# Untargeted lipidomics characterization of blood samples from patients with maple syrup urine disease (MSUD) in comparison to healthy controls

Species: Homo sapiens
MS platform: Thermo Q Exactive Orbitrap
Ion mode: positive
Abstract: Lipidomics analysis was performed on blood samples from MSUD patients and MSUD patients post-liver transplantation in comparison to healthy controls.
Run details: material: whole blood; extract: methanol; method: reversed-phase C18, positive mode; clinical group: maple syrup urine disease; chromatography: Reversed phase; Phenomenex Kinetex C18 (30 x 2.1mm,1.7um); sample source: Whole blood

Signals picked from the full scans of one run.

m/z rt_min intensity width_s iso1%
304.2998 4.77 5.4e4 8 -
402.3576 4.77 4.5e4 8 -
326.3781 4.77 3.5e4 8 -
591.3873 4.77 2.9e4 34 -
146.1540 4.77 2.9e4 39 -
212.1968 4.77 2.8e4 7 -
547.3605 4.77 2.7e4 45 -
635.4130 4.77 2.7e4 34 -
158.1734 4.77 2.7e4 20 -
723.4653 4.77 1.6e4 5 -
235.2381 4.79 2.1e5 5 -
200.0595 4.79 2.0e5 7 -
260.1171 4.79 1.7e5 5 -
139.9880 4.79 1.5e5 5 -
361.0532 4.79 1.5e5 7 -
284.3312 4.79 1.4e5 7 -
368.4252 4.79 1.3e5 8 34
219.0905 4.79 1.3e5 7 -
181.0145 4.79 1.2e5 5 -
365.1057 4.79 1.1e5 7 -
249.2538 4.79 1.1e5 5 -
200.9967 4.79 1.1e5 5 -
279.1480 4.79 1.0e5 7 -
150.1279 4.79 7.2e4 9 -
225.1083 4.79 6.7e4 5 -
202.0925 4.79 6.6e4 8 -
241.0861 4.79 6.4e4 5 -
218.0324 4.79 6.4e4 5 -
263.1341 4.79 6.1e4 5 -
199.9992 4.79 5.5e4 7 -
260.1542 4.79 5.2e4 5 -
443.3343 4.79 5.1e4 8 -
181.0286 4.79 5.1e4 7 -
487.3610 4.79 4.6e4 7 -
261.1547 4.79 4.5e4 5 -
186.0796 4.79 4.3e4 5 -
780.5510 4.79 3.1e4 5 -
368.3525 4.79 3.0e4 5 -
340.3938 4.79 2.8e4 5 -
312.3624 4.79 2.6e4 7 -
140.9858 4.79 2.5e4 5 -
612.9846 4.79 2.3e4 5 -
185.0819 4.79 2.3e4 7 -
414.2700 4.79 2.3e4 18 -
206.1024 4.79 1.9e4 29 -
788.6707 4.79 1.9e4 7 -
317.1940 4.79 1.7e4 11 -
331.2091 4.81 8.7e4 12 -
339.1400 4.81 8.6e4 5 -
357.1470 4.81 6.1e4 4 -
342.3368 4.81 6.0e4 8 -
366.3368 4.81 4.3e4 8 -
129.1025 4.81 4.0e4 5 -
165.0511 4.81 3.8e4 5 -
370.3681 4.81 2.8e4 10 -
399.3083 4.81 2.7e4 7 -
305.1571 4.81 2.7e4 7 -
146.1653 4.83 2.1e5 7 -
350.0153 4.83 1.5e5 5 -
349.0178 4.83 1.1e5 7 -
164.9206 4.83 1.0e5 7 -
158.1653 4.83 7.9e4 5 -
257.9328 4.83 4.8e4 4 -
227.2233 4.83 3.5e4 4 -
370.9997 4.83 3.4e4 5 -
778.5739 4.83 2.6e4 7 -
515.0078 4.83 2.6e4 9 -
730.5731 4.83 2.1e4 5 -
347.1830 4.83 1.9e4 8 -
262.1344 4.83 1.5e4 5 -
133.1336 4.85 4.3e4 4 -
780.5888 4.85 3.2e4 8 -
744.5535 4.85 2.8e4 7 -
724.5276 4.85 1.9e4 5 -
984.5568 4.87 3.1e4 7 52
1368.3585 4.87 1.7e4 5 -
